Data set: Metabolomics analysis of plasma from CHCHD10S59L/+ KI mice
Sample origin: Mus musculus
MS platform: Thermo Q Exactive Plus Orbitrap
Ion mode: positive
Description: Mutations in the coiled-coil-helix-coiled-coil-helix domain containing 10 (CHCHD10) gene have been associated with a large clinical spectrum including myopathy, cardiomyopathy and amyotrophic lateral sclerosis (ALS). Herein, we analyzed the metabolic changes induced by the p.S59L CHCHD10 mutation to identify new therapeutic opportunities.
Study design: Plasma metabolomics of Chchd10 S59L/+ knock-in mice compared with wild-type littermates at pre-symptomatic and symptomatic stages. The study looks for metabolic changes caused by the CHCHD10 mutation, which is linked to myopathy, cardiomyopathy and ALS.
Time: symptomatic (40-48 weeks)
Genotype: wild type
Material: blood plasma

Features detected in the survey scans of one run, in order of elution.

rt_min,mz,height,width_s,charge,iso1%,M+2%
2.53,300.291,4.1e5,5,-,-,-
2.53,185.129,3.4e5,5,-,-,-
2.53,207.027,2.7e5,2,-,-,-
2.53,466.177,6.4e5,7,-,-,-
2.53,168.033,5.3e5,5,-,-,-
2.54,223.145,8.5e5,7,-,-,-
2.54,186.124,5.8e5,5,-,-,-
2.54,153.091,3.9e5,9,-,-,-
2.54,223.995,2.9e5,3,-,-,-
2.55,378.165,5.8e5,5,1,26,-
2.55,217.083,1.3e6,4,1,12,-
2.55,74.097,1.1e6,1,-,-,-
2.56,342.141,1.3e6,9,1,15,-
2.56,403.206,1.1e6,12,1,31,-
2.56,200.056,5.4e5,3,-,-,-
2.56,124.113,3.2e5,12,-,-,-
2.56,196.097,3.0e5,5,-,-,-
2.56,130.050,6.1e5,4,-,-,-
2.56,84.045,2.7e5,5,-,-,-
2.57,213.124,1.4e6,5,1,10,-
2.57,244.264,8.9e5,14,1,20,-
2.57,271.093,6.6e5,3,1,11,-
2.57,221.166,6.2e5,7,-,-,-
2.57,235.093,5.4e5,7,-,-,-
2.57,242.187,4.1e5,8,-,-,-
2.57,238.094,1.2e6,3,1,8,-
2.57,271.202,6.9e5,20,-,-,-
2.57,143.118,5.4e5,5,-,-,-
2.57,152.107,5.2e5,6,-,-,-
2.57,71.086,3.0e5,11,-,-,-
2.57,214.108,2.8e5,5,-,-,-
2.57,132.102,1.9e6,42,-,-,-
2.57,186.222,1.6e6,14,-,-,-
2.57,151.116,8.4e5,45,-,-,-
2.57,392.201,4.3e5,12,-,-,-
2.57,279.084,3.8e5,7,-,-,-
2.57,163.043,2.6e5,2,-,-,-
2.58,239.064,5.5e5,3,-,-,-
2.58,188.148,2.9e5,4,-,-,-
2.58,181.053,4.9e5,5,-,-,-
2.58,210.149,3.5e5,9,-,-,-
2.59,241.083,1.3e6,3,1,17,-
2.59,257.075,6.2e5,3,-,-,-
2.59,432.197,2.8e5,2,-,-,-
2.60,106.087,1.7e6,35,-,-,-
2.60,428.220,1.4e6,5,-,-,-
2.60,172.206,4.0e5,11,-,-,-
2.60,85.102,3.8e5,10,-,-,-
2.60,236.138,2.9e5,2,-,-,-
2.60,312.131,2.6e5,5,-,-,-
2.60,361.196,7.3e5,13,1,24,-
2.60,199.181,7.3e5,10,-,-,-
2.60,228.135,2.7e5,4,-,-,-
2.61,136.062,1.0e6,5,-,-,-
2.62,74.097,1.7e6,34,-,-,-
2.62,174.055,5.2e5,40,-,-,-
2.63,212.165,8.3e5,10,-,-,-
2.63,395.401,7.0e5,7,1,32,-
2.63,228.124,5.1e5,8,-,-,-
2.63,238.165,3.0e5,8,-,-,-
2.65,363.211,4.8e5,15,-,-,-
2.66,112.051,7.7e5,6,-,-,-
2.68,216.124,1.8e6,7,-,-,-
2.68,156.102,8.6e5,7,-,-,-
2.68,261.182,4.5e5,6,-,-,-
2.70,431.238,1.2e6,13,-,-,-
2.70,327.202,9.4e5,6,-,-,-
2.70,345.232,3.5e5,6,-,-,-
2.70,139.076,2.8e5,6,-,-,-
2.70,204.087,7.9e5,8,-,-,-
2.71,340.191,3.2e5,6,-,-,-
2.71,146.060,2.6e5,9,-,-,-
2.71,405.222,8.9e5,13,1,25,-
2.71,163.087,6.8e5,8,-,-,-
2.71,278.107,3.6e5,8,1,14,-
2.72,138.055,4.4e5,7,-,-,-
2.72,238.156,3.6e5,6,-,-,-
2.72,186.077,3.0e5,8,-,-,-
2.74,232.119,3.0e5,7,-,-,-
2.74,538.282,2.9e5,11,-,-,-
2.75,480.279,1.9e6,11,-,-,-
2.75,462.269,1.6e6,11,-,-,-
2.75,284.332,7.9e5,13,-,-,-
2.75,517.304,7.8e5,11,1,13,-
2.75,383.267,4.4e5,8,-,-,-
2.75,535.333,2.6e5,11,-,-,-
2.76,314.197,2.8e5,12,-,-,-
2.77,534.330,1.7e6,11,-,-,-
2.77,561.359,8.1e5,11,-,-,-
2.77,258.134,2.5e5,8,-,-,-
2.77,342.141,1.3e6,5,-,-,-
2.77,301.177,1.1e6,6,1,18,-
2.77,481.283,5.4e5,11,-,-,-
2.77,231.135,5.0e5,4,-,-,-
2.78,447.233,9.9e5,14,1,29,-
2.79,391.341,7.8e5,14,-,-,-
2.81,562.362,2.6e5,10,-,-,-
2.81,463.272,4.9e5,11,-,-,-
2.82,154.054,2.6e5,4,-,-,-
2.83,223.093,3.2e5,6,-,-,-
2.85,627.537,1.9e6,17,1,47,16
2.85,226.155,6.9e5,7,1,13,-
2.85,625.521,2.6e5,13,-,-,-
2.85,530.343,3.8e5,15,1,39,-
2.85,237.106,3.2e5,11,-,-,-
2.85,235.093,3.1e5,12,-,-,-
2.85,185.165,2.6e5,8,-,-,-
2.86,169.076,1.5e6,9,1,13,-
2.86,244.166,4.3e5,8,1,16,-
2.87,244.191,3.0e5,9,1,18,-
2.88,72.045,4.3e5,7,-,-,-
2.89,163.031,9.2e5,8,-,-,-
2.89,142.078,3.2e5,8,-,-,-
2.90,177.047,1.6e6,8,-,-,-
2.90,387.175,7.0e5,14,-,-,-
2.90,375.175,6.6e5,13,1,25,-
2.90,179.044,5.5e5,7,1,13,63
2.90,358.198,3.7e5,6,-,-,-
2.90,165.028,3.4e5,7,-,-,-
2.90,319.275,3.0e5,12,-,-,-
2.91,138.995,6.1e5,7,-,-,-
2.91,402.359,2.8e5,13,-,-,-
2.91,179.026,2.6e5,8,-,-,-
2.91,369.357,3.1e5,13,-,-,-
2.92,83.061,1.5e6,30,-,-,-
2.92,371.373,6.4e5,13,-,-,-
2.92,599.505,6.3e5,13,1,44,-
2.93,112.051,9.6e5,6,-,-,-
2.94,368.354,1.1e6,13,-,-,-
2.94,176.071,4.6e5,7,-,-,-
2.94,391.206,3.4e5,11,-,-,-
2.95,389.191,1.3e6,12,-,-,-
2.95,343.341,8.5e5,13,1,14,-
2.95,217.119,4.1e5,7,-,-,-
2.95,335.170,3.6e5,9,-,-,-
2.96,275.161,1.5e6,5,-,-,-
2.98,88.076,1.8e6,39,-,-,-
2.98,257.304,6.8e5,12,-,-,-
2.99,165.103,1.0e6,6,-,-,-
3.00,166.073,1.2e6,5,1,9,-
3.03,390.194,3.2e5,12,-,-,-
3.04,190.050,6.8e5,7,-,-,-
3.05,601.521,3.4e5,20,-,-,-
3.05,359.143,4.2e5,9,-,-,-
3.05,116.062,3.2e5,2,-,-,-
3.06,142.078,9.3e5,2,-,-,-
3.06,151.097,3.6e5,37,-,-,-
3.06,258.117,4.9e5,8,-,-,-
3.06,389.259,3.3e5,7,-,-,-
3.07,61.041,1.3e6,7,-,-,-
3.07,412.145,4.1e5,9,-,-,-
3.08,388.255,1.7e6,7,-,-,-
3.08,603.537,7.8e5,20,1,45,-
3.08,223.072,5.0e5,5,-,-,-
3.08,141.070,4.7e5,4,-,-,-
3.08,371.229,2.8e5,6,-,-,-
3.08,178.050,7.6e5,6,-,-,-
3.08,179.026,3.3e5,5,-,-,-
3.09,115.055,1.2e6,3,1,10,-
3.09,562.306,7.5e5,9,1,38,38
3.09,117.070,7.4e5,7,1,12,-
3.09,180.047,2.9e5,5,-,-,-
3.09,224.066,1.1e6,6,-,-,-
3.09,407.201,1.1e6,9,1,25,-
3.09,156.102,9.9e5,6,-,-,-
3.09,142.078,9.6e5,5,-,-,-
3.09,138.995,8.2e5,7,1,9,31
3.09,327.192,8.1e5,5,1,20,-
3.09,116.062,6.3e5,6,-,-,-
3.09,226.100,5.3e5,7,-,-,-
3.09,139.076,2.9e5,3,-,-,-
3.09,111.045,5.7e5,6,-,-,-
3.10,157.086,2.7e5,6,-,-,-
3.10,130.050,1.1e6,5,-,-,-
3.10,209.073,1.1e6,6,1,17,37
3.10,225.050,6.9e5,5,-,-,-
3.10,84.045,3.2e5,5,-,-,-
3.11,179.044,1.7e6,6,-,-,-
3.11,361.159,4.2e5,12,1,30,-
3.12,281.117,2.8e5,7,-,-,-
3.13,88.076,1.8e6,2,-,-,-
3.13,74.097,1.4e6,2,-,-,-
3.13,353.208,7.3e5,6,-,-,-
3.14,442.292,2.7e5,7,-,-,-
3.15,312.120,3.2e5,5,-,-,-
3.15,106.087,1.9e6,10,-,-,-
3.15,86.061,1.6e6,7,1,8,-
3.15,275.192,3.5e5,7,-,-,-
3.15,331.187,2.7e5,7,-,-,-
3.16,155.126,1.2e6,8,-,-,-
3.16,228.269,1.1e6,9,-,-,-
3.16,150.059,9.7e5,5,-,-,-
3.16,137.096,7.0e5,9,-,-,-
3.16,70.066,5.1e5,41,-,-,-
3.16,576.508,4.3e5,11,-,-,-
3.16,577.520,2.6e5,4,-,-,-
3.17,194.118,7.7e5,100,-,-,-
3.17,116.062,3.8e5,1,-,-,-
3.17,172.153,2.2e6,8,-,-,-
3.17,165.010,7.1e5,2,-,-,-
